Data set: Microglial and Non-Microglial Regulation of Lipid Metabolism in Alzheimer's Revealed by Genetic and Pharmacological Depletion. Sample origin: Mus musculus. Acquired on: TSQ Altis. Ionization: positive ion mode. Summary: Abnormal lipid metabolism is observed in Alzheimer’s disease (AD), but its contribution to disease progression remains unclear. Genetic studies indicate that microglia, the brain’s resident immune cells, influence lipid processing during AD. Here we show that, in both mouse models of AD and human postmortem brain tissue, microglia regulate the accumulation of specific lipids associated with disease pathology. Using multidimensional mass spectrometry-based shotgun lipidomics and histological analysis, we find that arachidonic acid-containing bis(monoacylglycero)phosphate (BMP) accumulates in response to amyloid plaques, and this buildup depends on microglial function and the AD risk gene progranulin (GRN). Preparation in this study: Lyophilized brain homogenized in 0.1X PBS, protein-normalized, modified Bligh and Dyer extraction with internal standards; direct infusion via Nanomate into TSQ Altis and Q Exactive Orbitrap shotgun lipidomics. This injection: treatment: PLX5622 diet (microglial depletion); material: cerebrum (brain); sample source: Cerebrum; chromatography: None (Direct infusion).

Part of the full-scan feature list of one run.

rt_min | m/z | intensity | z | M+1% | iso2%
12.33 | 988.9 | 2.1e5 | - | - | -
12.33 | 618.1 | 1.9e5 | - | - | -
12.33 | 560.9 | 1.6e5 | - | - | -
12.34 | 922.2 | 2.4e5 | - | - | -
12.34 | 887.3 | 2.4e5 | - | - | -
12.34 | 955.5 | 2.3e5 | - | - | -
12.34 | 958.5 | 2.1e5 | - | - | -
12.34 | 544.2 | 2.0e5 | - | - | -
12.34 | 642.4 | 1.9e5 | - | - | -
12.34 | 663.9 | 1.7e5 | - | - | -
12.36 | 605.1 | 2.5e5 | - | - | -
12.36 | 947.8 | 2.4e5 | - | - | -
12.36 | 890.4 | 2.4e5 | - | - | -
12.36 | 953.2 | 2.3e5 | 1 | 92 | -
12.36 | 929.1 | 2.3e5 | - | - | -
12.36 | 657.7 | 2.1e5 | - | - | -
12.36 | 633.9 | 1.9e5 | - | - | -
12.36 | 515.6 | 1.9e5 | - | - | -
12.36 | 576.2 | 1.9e5 | - | - | -
12.36 | 613.1 | 1.9e5 | - | - | -
12.36 | 534.5 | 1.8e5 | - | - | -
12.36 | 561.6 | 1.6e5 | - | - | -
12.36 | 536.1 | 1.6e5 | - | - | -
12.38 | 719.3 | 2.7e5 | - | - | -
12.38 | 978.8 | 2.6e5 | - | - | -
12.38 | 622.1 | 2.1e5 | - | - | -
12.38 | 659.9 | 1.9e5 | - | - | -
12.38 | 606.4 | 1.8e5 | - | - | -
12.38 | 648.1 | 1.8e5 | - | - | -
12.38 | 577.9 | 1.6e5 | - | - | -
12.39 | 617.2 | 2.6e5 | - | - | -
12.39 | 889.7 | 2.5e5 | - | - | -
12.39 | 988.4 | 2.2e5 | - | - | -
12.39 | 560.3 | 2.1e5 | - | - | -
12.39 | 641.5 | 1.7e5 | - | - | -
12.41 | 938.1 | 2.6e5 | - | - | -
12.41 | 545.0 | 2.6e5 | - | - | -
12.41 | 918.3 | 2.6e5 | - | - | -
12.41 | 645.8 | 2.5e5 | - | - | -
12.41 | 931.1 | 2.5e5 | - | - | -
12.41 | 919.3 | 2.4e5 | - | - | -
12.41 | 958.2 | 2.4e5 | - | - | -
12.41 | 596.8 | 2.4e5 | - | - | -
12.41 | 604.6 | 2.4e5 | - | - | -
12.41 | 634.5 | 2.2e5 | - | - | -
12.41 | 607.2 | 2.0e5 | - | - | -
12.41 | 552.4 | 1.9e5 | - | - | -
12.41 | 571.4 | 1.9e5 | - | - | -
12.41 | 569.4 | 1.9e5 | - | - | -
12.41 | 609.1 | 1.8e5 | - | - | -
12.41 | 534.2 | 1.6e5 | - | - | -
12.41 | 642.7 | 1.5e5 | - | - | -
12.41 | 523.1 | 1.5e5 | - | - | -
12.43 | 985.0 | 2.7e5 | - | - | -
12.43 | 728.0 | 2.4e5 | - | - | -
12.43 | 959.7 | 2.4e5 | - | - | -
12.43 | 639.5 | 2.2e5 | - | - | -
12.43 | 635.3 | 2.0e5 | - | - | -
12.43 | 583.5 | 1.7e5 | - | - | -
12.43 | 591.8 | 1.6e5 | - | - | -
12.43 | 562.1 | 1.6e5 | - | - | -
12.43 | 582.3 | 1.5e5 | - | - | -
12.44 | 895.8 | 2.5e5 | - | - | -
12.44 | 965.7 | 2.5e5 | - | - | -
12.44 | 905.2 | 2.4e5 | - | - | -
12.44 | 902.2 | 2.3e5 | - | - | -
12.44 | 678.2 | 2.2e5 | - | - | -
12.44 | 668.1 | 2.1e5 | - | - | -
12.44 | 668.7 | 2.0e5 | - | - | -
12.44 | 665.0 | 2.0e5 | - | - | -
12.44 | 685.2 | 1.9e5 | - | - | -
12.44 | 656.0 | 1.7e5 | - | - | -
12.44 | 617.7 | 1.7e5 | - | - | -
12.44 | 540.3 | 1.4e5 | - | - | -
12.46 | 904.2 | 2.4e5 | - | - | -
12.46 | 965.1 | 2.1e5 | - | - | -
12.46 | 664.2 | 2.0e5 | - | - | -
12.46 | 666.1 | 1.7e5 | - | - | -
12.48 | 874.3 | 2.5e5 | - | - | -
12.48 | 991.4 | 2.3e5 | - | - | -
12.48 | 729.8 | 2.2e5 | - | - | -
12.48 | 551.6 | 2.0e5 | - | - | -
12.48 | 939.2 | 2.0e5 | - | - | -
12.48 | 910.1 | 1.9e5 | - | - | -
12.48 | 643.7 | 1.8e5 | - | - | -
12.49 | 690.7 | 2.6e5 | - | - | -
12.49 | 592.7 | 2.5e5 | - | - | -
12.49 | 554.4 | 2.2e5 | - | - | -
12.49 | 627.2 | 2.2e5 | - | - | -
12.49 | 981.1 | 2.2e5 | - | - | -
12.49 | 585.3 | 2.1e5 | - | - | -
12.49 | 922.0 | 2.0e5 | - | - | -
12.49 | 995.3 | 2.0e5 | - | - | -
12.49 | 670.3 | 1.6e5 | - | - | -
12.51 | 880.0 | 2.5e5 | - | - | -
12.51 | 958.8 | 2.5e5 | - | - | -
12.51 | 959.6 | 2.4e5 | 1 | 85 | -
12.51 | 618.9 | 2.4e5 | - | - | -
12.51 | 620.0 | 2.3e5 | - | - | -
12.51 | 945.1 | 2.2e5 | - | - | -
12.51 | 615.9 | 2.2e5 | - | - | -
12.51 | 974.5 | 2.2e5 | - | - | -
12.51 | 598.3 | 2.1e5 | - | - | -
12.51 | 558.9 | 2.0e5 | - | - | -
12.51 | 556.3 | 1.6e5 | - | - | -
12.51 | 584.2 | 1.5e5 | - | - | -
12.53 | 909.2 | 2.5e5 | - | - | -
12.53 | 920.2 | 2.3e5 | - | - | -
12.53 | 691.7 | 2.2e5 | - | - | -
12.53 | 951.4 | 2.1e5 | - | - | -
12.53 | 987.5 | 2.0e5 | - | - | -
12.53 | 639.1 | 2.0e5 | - | - | -
12.54 | 967.9 | 2.5e5 | 1 | 85 | -
12.54 | 982.8 | 2.3e5 | - | - | -
12.54 | 908.4 | 2.3e5 | - | - | -
12.54 | 650.7 | 1.8e5 | - | - | -
12.54 | 649.9 | 1.7e5 | - | - | -
12.56 | 872.1 | 2.4e5 | - | - | -
12.56 | 936.8 | 2.2e5 | - | - | -
12.56 | 587.9 | 1.6e5 | - | - | -
12.56 | 571.6 | 1.6e5 | - | - | -
12.58 | 919.8 | 2.6e5 | - | - | -
12.58 | 676.9 | 2.3e5 | - | - | -
12.58 | 957.1 | 2.2e5 | - | - | -
12.58 | 597.2 | 1.8e5 | - | - | -
12.58 | 618.2 | 1.4e5 | - | - | -
12.58 | 664.5 | 1.4e5 | - | - | -
12.59 | 540.9 | 2.5e5 | - | - | -
12.59 | 933.8 | 2.4e5 | - | - | -
12.59 | 638.2 | 2.0e5 | - | - | -
12.59 | 614.4 | 1.7e5 | - | - | -
12.61 | 951.7 | 2.6e5 | - | - | -
12.61 | 994.5 | 2.3e5 | - | - | -
12.61 | 894.0 | 2.3e5 | - | - | -
12.61 | 558.5 | 2.2e5 | - | - | -
12.61 | 662.5 | 2.2e5 | - | - | -
12.61 | 613.4 | 2.1e5 | - | - | -
12.61 | 612.7 | 2.1e5 | - | - | -
12.61 | 993.5 | 2.1e5 | - | - | -
12.61 | 959.8 | 1.9e5 | - | - | -
12.61 | 640.1 | 1.6e5 | - | - | -
12.61 | 586.3 | 1.6e5 | - | - | -
12.63 | 934.4 | 2.4e5 | - | - | -
12.63 | 900.9 | 2.3e5 | - | - | -
12.63 | 954.9 | 2.2e5 | - | - | -
12.63 | 940.1 | 2.1e5 | - | - | -
12.63 | 636.6 | 1.9e5 | - | - | -
12.63 | 981.0 | 1.8e5 | - | - | -
12.63 | 583.8 | 1.3e5 | - | - | -
12.64 | 934.7 | 2.5e5 | - | - | -
12.64 | 960.7 | 2.4e5 | - | - | -
12.64 | 571.1 | 2.4e5 | - | - | -
12.64 | 995.8 | 2.3e5 | - | - | -
12.64 | 924.0 | 2.2e5 | - | - | -
12.64 | 983.3 | 2.0e5 | - | - | -
12.64 | 593.8 | 1.8e5 | - | - | -
12.64 | 618.5 | 1.7e5 | - | - | -
12.64 | 555.7 | 1.3e5 | - | - | -
12.64 | 607.0 | 1.3e5 | - | - | -
12.66 | 978.0 | 2.4e5 | - | - | -
12.66 | 563.3 | 2.3e5 | - | - | -
12.66 | 637.5 | 2.2e5 | - | - | -
12.66 | 937.2 | 1.9e5 | - | - | -
12.66 | 670.1 | 1.5e5 | - | - | -
12.66 | 628.0 | 1.2e5 | - | - | -
12.68 | 623.7 | 2.5e5 | - | - | -
12.68 | 605.1 | 2.3e5 | - | - | -
12.68 | 948.2 | 2.2e5 | - | - | -
12.68 | 643.1 | 2.2e5 | - | - | -
12.68 | 719.9 | 2.1e5 | - | - | -
12.68 | 635.1 | 2.0e5 | - | - | -
12.68 | 513.4 | 1.5e5 | - | - | -
12.69 | 945.0 | 2.4e5 | - | - | -
12.69 | 998.2 | 2.4e5 | - | - | -
12.69 | 551.2 | 2.3e5 | - | - | -
12.69 | 994.2 | 2.2e5 | - | - | -
12.69 | 663.9 | 2.0e5 | - | - | -
12.69 | 863.1 | 1.9e5 | - | - | -
12.69 | 572.1 | 1.7e5 | - | - | -
12.69 | 660.1 | 1.6e5 | - | - | -
12.69 | 562.4 | 1.3e5 | - | - | -
12.71 | 704.0 | 2.6e5 | - | - | -
12.71 | 923.2 | 2.4e5 | - | - | -
12.71 | 938.9 | 2.4e5 | - | - | -
12.71 | 891.8 | 2.1e5 | - | - | -
12.73 | 864.3 | 2.7e5 | - | - | -
12.73 | 583.2 | 2.0e5 | - | - | -
12.73 | 523.3 | 1.6e5 | - | - | -
12.73 | 666.5 | 1.6e5 | - | - | -
12.73 | 585.8 | 1.6e5 | - | - | -
12.73 | 543.8 | 1.5e5 | - | - | -
12.74 | 952.3 | 2.4e5 | - | - | -
12.74 | 608.5 | 1.5e5 | - | - | -
12.76 | 959.3 | 2.2e5 | - | - | -
12.76 | 639.5 | 2.2e5 | - | - | -
12.78 | 987.8 | 2.6e5 | - | - | -
12.78 | 643.5 | 2.4e5 | - | - | -
12.78 | 510.3 | 2.0e5 | - | - | -
12.78 | 586.6 | 1.7e5 | - | - | -
12.78 | 550.0 | 1.7e5 | - | - | -
